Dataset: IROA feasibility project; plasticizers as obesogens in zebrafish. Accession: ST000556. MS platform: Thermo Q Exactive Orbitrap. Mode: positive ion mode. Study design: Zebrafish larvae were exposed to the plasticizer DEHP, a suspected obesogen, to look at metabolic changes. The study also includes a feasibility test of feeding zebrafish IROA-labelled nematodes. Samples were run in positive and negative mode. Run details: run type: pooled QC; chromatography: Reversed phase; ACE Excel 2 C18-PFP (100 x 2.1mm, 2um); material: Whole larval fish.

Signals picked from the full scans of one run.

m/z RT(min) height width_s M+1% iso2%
175.143 0.72 6.4e6 2 8 -
270.118 0.72 2.5e6 2 11 3
170.092 0.73 8.8e7 2 7 -
120.065 0.73 3.8e7 2 4 -
127.039 0.73 7.4e6 2 6 -
145.049 0.73 6.6e6 2 7 -
97.029 0.73 6.4e6 2 5 -
85.028 0.73 6.3e6 2 5 -
124.087 0.73 2.1e6 2 8 -
325.113 0.73 1.6e6 2 15 -
102.055 0.73 3.0e6 3 6 -
132.065 0.74 5.9e6 2 - -
198.097 0.74 3.8e6 2 6 1
223.092 0.74 2.2e6 1 8 -
241.103 0.74 1.6e6 1 9 -
258.110 0.75 2.4e7 2 8 1
280.092 0.75 1.7e7 2 9 2
296.066 0.75 5.4e6 2 10 7
121.072 0.75 7.9e7 2 2 -
148.060 0.75 4.0e7 2 6 1
170.043 0.75 4.7e6 2 5 1
198.124 0.76 9.4e6 2 9 1
189.134 0.76 1.9e6 2 9 6
188.035 0.76 4.1e6 2 7 5
198.084 0.76 7.1e6 2 7 1
83.022 0.76 5.4e6 2 1 -
214.058 0.76 2.7e6 2 7 7
119.034 0.77 1.7e6 2 - -
176.103 0.77 2.9e7 2 6 2
166.053 0.77 2.4e7 2 5 4
159.076 0.77 7.0e6 2 6 1
146.081 0.77 5.0e6 2 5 -
156.042 0.77 1.9e6 3 5 8
115.037 0.78 2.9e6 2 3 -
257.147 0.79 6.4e6 2 10 1
235.165 0.80 1.3e7 2 10 1
140.068 0.80 5.9e6 2 4 -
118.086 0.80 2.5e8 2 5 -
159.051 0.80 3.0e6 2 5 -
173.092 0.80 1.9e6 2 8 -
104.071 0.80 2.4e7 2 5 1
160.096 0.80 2.5e6 2 8 -
187.058 0.82 1.5e7 2 6 1
182.102 0.82 7.7e6 2 7 1
99.044 0.82 1.8e6 2 - -
221.186 0.82 2.6e7 2 11 1
129.055 0.82 9.5e6 3 6 -
131.533 0.82 4.4e6 3 - -
184.049 0.82 4.1e6 2 14 -
266.083 0.82 3.8e6 2 23 -
143.041 0.82 2.1e6 3 - -
165.075 0.82 1.7e6 3 7 -
104.107 0.82 1.3e8 2 6 -
243.183 0.84 2.2e6 2 12 31
116.070 0.84 7.8e8 2 5 -
70.065 0.84 1.1e7 2 5 -
138.052 0.84 9.7e6 2 5 -
117.068 0.84 2.6e6 2 - -
231.133 0.85 1.8e6 2 11 -
134.027 0.86 1.7e6 2 - -
147.022 0.86 1.6e6 2 - -
315.079 0.86 5.3e6 5 10 -
129.066 0.87 5.2e7 2 5 -
346.008 0.87 1.8e6 3 - -
217.081 0.88 1.4e7 2 8 1
317.054 0.88 2.9e6 3 12 -
83.060 0.88 2.1e6 8 - -
119.016 0.89 5.9e6 2 6 5
136.042 0.89 2.0e6 2 6 3
132.076 0.89 1.9e8 2 5 -
135.095 0.89 1.1e7 2 5 -
235.092 0.89 9.4e6 4 9 -
133.074 0.89 2.0e6 2 - -
293.097 0.89 3.4e8 3 11 2
189.087 0.89 6.6e6 3 8 -
160.060 0.89 2.9e6 4 7 -
207.144 0.89 2.3e6 1 8 -
76.076 0.90 1.2e7 2 3 -
151.144 0.90 1.0e7 2 6 -
131.081 0.90 1.6e6 3 - -
177.087 0.91 2.2e6 6 7 -
130.086 0.91 7.8e6 2 7 -
175.031 0.91 3.6e6 6 - -
166.026 0.91 2.2e6 6 - -
138.055 0.92 1.2e7 2 7 -
189.134 0.92 4.6e6 2 7 -
227.125 0.92 1.5e7 2 8 1
104.070 0.92 2.3e6 2 6 -
114.066 0.92 3.5e8 2 5 -
115.063 0.92 4.3e6 2 - -
249.108 0.93 2.0e6 4 - -
162.112 0.95 2.9e8 2 8 1
83.060 0.95 1.9e6 5 - -
79.018 0.95 2.0e6 13 - -
175.107 0.96 3.1e6 2 7 -
130.109 0.99 3.9e6 3 4 -
120.065 1.00 2.2e6 2 4 -
203.149 1.00 1.9e6 3 9 -
273.203 1.00 1.5e6 2 13 1
144.102 1.01 9.3e7 3 8 -
287.196 1.01 2.5e6 2 16 2
99.531 1.02 3.8e6 7 - -
166.084 1.02 3.0e6 3 7 -
309.177 1.02 1.6e6 3 17 2
125.986 1.02 2.2e6 13 4 -
88.023 1.03 1.7e6 7 - -
96.531 1.06 3.0e6 3 - -
237.064 1.07 2.1e6 2 8 1
116.547 1.07 2.1e6 2 - -
99.041 1.07 1.7e6 2 3 -
105.038 1.07 1.1e7 2 1 3
134.059 1.07 3.0e6 2 2 2
161.012 1.07 2.9e6 3 4 -
108.039 1.07 2.3e6 3 - -
96.033 1.07 1.8e6 2 - -
141.066 1.08 3.2e6 2 7 -
72.081 1.10 4.5e7 3 5 -
118.086 1.10 6.4e8 3 6 -
140.068 1.10 9.9e6 3 5 -
119.083 1.10 2.0e6 3 5 -
203.034 1.13 1.8e6 2 6 -
79.018 1.14 1.9e6 4 - -
125.986 1.14 2.2e6 4 3 2
99.531 1.15 2.7e6 3 - -
90.526 1.15 6.4e6 4 - -
205.118 1.17 2.4e6 2 9 -
119.018 1.17 1.4e7 5 - -
155.028 1.17 6.8e6 4 10 -
110.012 1.17 1.7e6 4 - -
132.025 1.17 1.7e6 4 - -
118.050 1.17 3.5e6 2 6 1
140.032 1.17 1.7e6 2 4 -
148.096 1.18 7.6e6 2 6 1
219.017 1.19 1.4e6 5 6 -
130.526 1.20 4.5e6 5 2 -
130.086 1.20 2.1e7 3 6 -
174.991 1.20 2.0e6 6 5 -
91.039 1.20 2.0e6 3 4 -
280.139 1.21 1.9e6 2 13 2
156.076 1.21 1.9e6 2 6 2
128.023 1.22 7.2e6 5 - -
115.028 1.22 4.8e6 6 - -
103.520 1.22 3.2e6 6 - -
191.048 1.22 1.5e6 2 7 4
146.117 1.24 2.3e7 3 8 -
144.102 1.24 4.1e6 3 7 4
130.086 1.26 2.4e7 2 6 -
148.042 1.28 7.8e6 4 5 4
162.076 1.28 1.5e6 2 7 -
115.050 1.28 4.5e6 3 - -
104.053 1.38 2.8e6 3 5 5
150.058 1.38 6.1e7 3 5 5
133.032 1.38 7.1e6 3 5 4
267.058 1.39 1.7e6 3 10 -
245.076 1.39 2.2e6 3 10 2
186.113 1.51 3.2e6 3 9 1
123.055 1.58 3.7e6 3 7 -
131.034 1.58 2.8e6 4 5 1
158.117 1.59 1.5e6 4 8 -
231.083 1.73 2.5e6 3 8 1
134.534 1.73 2.2e6 3 - -
152.031 1.74 7.2e6 3 6 1
130.050 1.75 7.7e7 3 6 1
259.092 1.75 3.7e6 3 11 2
148.096 1.75 2.6e6 3 7 -
169.036 1.78 1.2e8 3 5 1
337.063 1.78 3.7e6 3 11 2
185.030 1.78 2.5e6 4 5 -
191.018 1.78 1.4e6 3 - -
155.081 1.93 2.3e7 4 7 -
128.070 1.93 3.4e6 4 7 -
159.027 1.97 5.4e6 5 5 -
137.045 1.97 5.9e7 4 5 -
295.066 1.97 3.5e6 4 10 -
88.023 1.98 1.9e6 56 - -
127.037 2.06 5.3e6 3 4 1
87.044 2.06 4.6e6 3 5 1
133.033 2.06 1.8e6 3 2 3
132.066 2.16 1.5e6 4 - -
132.102 2.19 3.1e8 4 7 -
86.096 2.19 2.6e7 4 6 -
154.083 2.19 5.1e6 4 6 -
146.081 2.22 1.4e6 4 7 -
101.023 2.23 3.2e6 3 5 1
133.033 2.28 2.8e6 3 2 3
122.036 2.28 2.4e6 4 1 2
110.528 2.28 2.0e6 4 1 3
127.037 2.28 1.9e6 3 4 1
153.041 2.42 4.5e6 3 5 -
142.164 2.45 1.7e7 2 7 -
141.158 2.45 2.0e6 2 - -
133.099 2.48 1.6e6 5 - -
132.102 2.49 4.7e8 5 7 -
86.096 2.49 3.4e7 5 0 -
87.100 2.49 2.0e6 5 2 -
138.122 2.49 2.1e7 5 1 1
154.083 2.49 7.3e6 4 - -
141.959 2.59 2.4e6 107 - -
113.034 2.75 3.5e6 4 4 2
162.058 2.84 7.7e6 5 6 4
160.133 2.99 7.7e6 7 8 -
99.531 3.35 4.3e6 60 - -
123.044 3.37 1.4e6 5 8 -
182.080 3.38 1.1e8 5 10 1
165.054 3.38 1.2e7 5 - -
188.101 3.38 7.8e6 5 3 1
136.075 3.38 6.7e6 5 - -
204.063 3.38 6.4e6 4 10 1
125.986 3.38 3.2e6 137 - -
79.018 3.38 2.4e6 138 - -
88.023 3.38 2.1e6 59 - -
110.546 3.55 4.2e6 8 - -
189.043 3.56 2.8e6 7 7 -
205.016 3.56 1.6e6 7 7 -
127.073 3.56 1.9e7 6 6 -
124.065 3.56 3.1e6 5 - -
122.054 3.56 2.7e6 8 - -
144.577 3.56 1.4e6 5 - -
87.081 3.57 2.6e7 5 - -
106.094 3.57 1.8e6 5 - -
105.091 3.58 3.2e7 5 - -
176.106 3.58 9.2e6 4 16 -
133.070 3.58 8.1e6 5 1 2
293.126 3.58 4.5e6 4 12 -
209.174 3.58 3.8e6 4 11 -
88.084 3.58 1.5e6 5 2 -
113.049 3.60 1.7e6 8 - -
101.541 3.61 2.1e6 8 - -
214.107 3.71 2.2e6 5 11 1
101.060 4.01 1.7e6 5 6 -
204.122 4.89 2.4e7 10 10 1
88.023 4.90 2.2e6 155 - -
100.076 4.90 1.9e6 12 6 -
153.066 4.93 3.3e6 8 - -
229.154 6.01 3.6e6 3 11 1
174.124 6.05 2.3e6 3 7 -
157.083 6.09 1.8e6 3 6 1
167.056 6.19 1.8e6 3 6 -
83.060 6.25 3.6e6 5 - -
172.106 6.26 3.2e7 3 3 -
166.086 6.26 4.1e8 3 10 1
120.081 6.26 6.7e7 3 8 -
188.068 6.26 6.7e6 3 11 -
126.101 6.26 4.1e6 3 - -
149.059 6.26 2.8e6 3 10 -
131.049 6.26 2.1e6 3 9 -
103.054 6.26 1.9e6 3 10 -
176.074 6.31 3.1e6 3 7 5
152.070 6.33 1.6e6 2 9 -
157.083 6.48 2.9e6 4 - -
176.074 6.50 2.7e6 3 7 4
209.092 6.51 7.7e6 2 11 1
98.512 6.58 1.8e6 148 - -
220.118 6.62 1.5e6 2 10 1
217.104 6.66 1.6e6 2 8 1
218.138 6.73 9.9e6 2 11 1
115.075 6.81 1.5e6 2 6 -
159.065 6.84 4.6e6 2 8 1
141.054 6.84 4.2e6 2 7 -
181.047 6.84 4.0e6 2 8 1
176.092 6.84 3.8e6 2 7 1
113.060 6.84 2.4e6 2 5 -
128.528 6.84 1.8e6 2 1 3
160.075 6.89 1.6e6 2 11 -
177.102 6.89 1.5e6 2 10 -
185.080 6.93 2.0e6 2 10 1
185.128 6.97 5.1e6 2 10 1
207.110 6.97 2.1e6 2 9 1
160.045 7.00 2.3e6 2 12 -
83.060 7.00 1.7e6 2 6 -
181.072 7.01 3.0e7 2 7 -
171.552 7.01 1.7e6 2 14 -
140.068 7.01 1.5e6 6 6 -
152.070 7.06 5.7e6 2 8 -
114.091 7.08 4.6e6 4 8 -
185.080 7.14 2.0e6 2 9 1
261.143 7.35 1.5e6 2 12 1
181.072 7.38 4.3e7 2 7 -
83.060 7.39 2.0e6 2 6 -
150.127 7.39 1.6e6 3 10 -
232.154 7.40 3.4e6 2 12 1
199.096 7.45 1.7e6 2 10 1
172.133 7.46 5.3e6 2 10 1
173.081 7.48 7.6e6 2 9 1
232.155 7.48 3.2e6 2 13 1
213.073 7.48 1.9e6 2 9 2
209.128 7.49 1.7e6 2 11 3
187.097 7.51 9.8e6 2 10 1
169.086 7.51 5.7e6 2 9 -
205.106 7.51 5.7e6 2 10 3
227.089 7.51 5.2e6 1 10 2
142.544 7.51 3.1e6 2 1 -
151.075 7.51 2.6e6 2 10 -
83.060 7.51 2.0e6 6 - -
151.549 7.51 1.9e6 2 13 -
123.080 7.51 1.7e6 2 8 -
344.226 7.54 1.5e6 2 16 2
197.128 7.55 2.3e6 2 12 -
202.107 7.56 1.1e7 2 9 1
230.138 7.56 4.6e6 3 12 1
207.062 7.57 7.0e6 2 10 1
185.081 7.57 3.8e6 2 10 1
223.036 7.57 2.0e6 2 10 6
171.099 7.59 1.5e6 8 - -
173.081 7.60 4.3e6 2 9 1
230.098 7.65 1.7e6 2 19 -
191.089 7.65 2.7e7 2 13 1
208.115 7.66 9.3e7 2 17 -
207.109 7.66 2.2e6 2 - -
409.187 7.66 1.9e6 2 30 4
205.097 7.66 3.6e8 2 12 1
216.133 7.66 2.2e8 2 0 -
188.070 7.66 1.0e8 2 12 1
199.108 7.66 5.3e7 2 1 1
215.130 7.66 2.0e7 2 - -
227.079 7.66 7.1e6 3 10 -
83.060 7.66 6.1e6 4 6 -
198.104 7.66 4.9e6 2 - -
238.115 7.66 3.9e6 3 - -
389.171 7.66 3.4e6 2 24 -
420.224 7.66 2.4e6 2 18 -
118.086 7.66 2.3e6 3 - -
167.012 7.66 2.0e6 94 - -
130.065 7.66 1.9e6 2 9 -
146.060 7.66 1.9e6 2 - -
132.081 7.66 1.4e6 2 - -
185.081 7.66 2.3e6 2 14 -
159.091 7.66 2.2e6 2 14 -
202.107 7.66 1.9e6 3 - -
400.207 7.66 1.6e6 2 10 -
207.062 7.68 3.2e6 2 11 -
111.039 7.68 2.6e6 5 - -
195.062 7.70 1.4e7 2 9 1
155.070 7.70 1.0e7 2 10 -
190.107 7.70 1.0e7 2 9 1
173.081 7.70 9.1e6 2 9 -
137.060 7.70 7.8e6 2 9 3
135.536 7.70 2.7e6 2 2 2
127.075 7.70 1.5e6 2 7 -
147.044 7.70 3.8e6 2 2 3
218.138 7.70 1.6e6 2 10 1
388.252 7.71 1.5e6 2 17 4
171.101 7.75 1.5e6 2 10 -
129.091 7.78 1.5e6 2 8 -
143.070 7.87 2.1e6 2 9 -
141.044 7.87 1.8e6 2 1 -
125.060 7.87 1.5e6 2 7 -
198.107 7.91 2.9e7 2 9 1
99.531 7.91 6.9e6 11 - -
178.561 7.91 2.0e6 2 15 -
195.088 7.92 7.2e7 2 9 -
213.112 7.92 5.3e6 2 12 1
83.060 7.92 4.1e6 3 5 -
111.039 7.92 2.6e6 4 - -
167.053 7.92 1.6e6 2 12 -
231.123 7.92 1.4e6 2 13 2
253.104 7.92 3.2e6 2 13 1
317.206 7.92 2.1e6 2 17 2
180.065 7.94 1.7e7 2 10 1
105.034 7.94 5.5e6 2 8 -
265.118 7.95 7.6e6 2 14 -
187.097 7.99 9.8e6 2 10 1
227.089 8.00 4.5e6 2 10 1
160.133 8.00 3.0e6 2 9 -
205.106 8.00 2.4e6 2 10 1
151.549 8.00 1.4e6 2 12 -
247.144 8.00 8.4e6 2 15 1
205.106 8.10 1.5e6 2 10 1
227.089 8.10 1.5e6 2 11 2
187.097 8.11 2.7e7 2 10 1
204.122 8.11 6.5e6 2 10 1
232.154 8.11 3.0e6 2 12 1
209.078 8.11 1.5e7 2 10 1
169.086 8.11 1.4e7 2 10 -
151.075 8.11 7.3e6 2 11 1
123.080 8.11 4.6e6 2 8 -
154.051 8.11 4.5e6 2 15 -
142.544 8.11 3.3e6 2 - -
141.091 8.11 1.7e6 2 8 -
83.060 8.12 3.4e6 3 5 -
220.116 8.13 3.2e6 2 15 1
217.097 8.14 1.0e7 2 13 1
228.133 8.14 6.8e6 2 1 2
246.169 8.17 2.0e6 2 12 1
81.521 8.17 2.7e6 76 - -
185.080 8.23 2.3e6 2 10 1
202.107 8.23 1.5e6 2 10 2
153.091 8.28 3.0e6 2 9 -
221.078 8.29 7.7e6 3 10 1
199.096 8.29 4.0e6 2 11 1
244.154 8.29 1.9e6 3 13 2
83.061 8.29 1.5e6 4 - -
216.123 8.29 3.4e6 2 10 1
173.117 8.31 3.8e6 2 10 1
155.107 8.31 1.6e6 2 9 -
137.096 8.31 1.5e6 2 9 -
195.099 8.32 2.0e6 2 10 1
90.526 8.38 1.6e7 201 - -
193.083 8.39 2.4e6 2 10 -
171.101 8.40 1.9e6 2 10 -
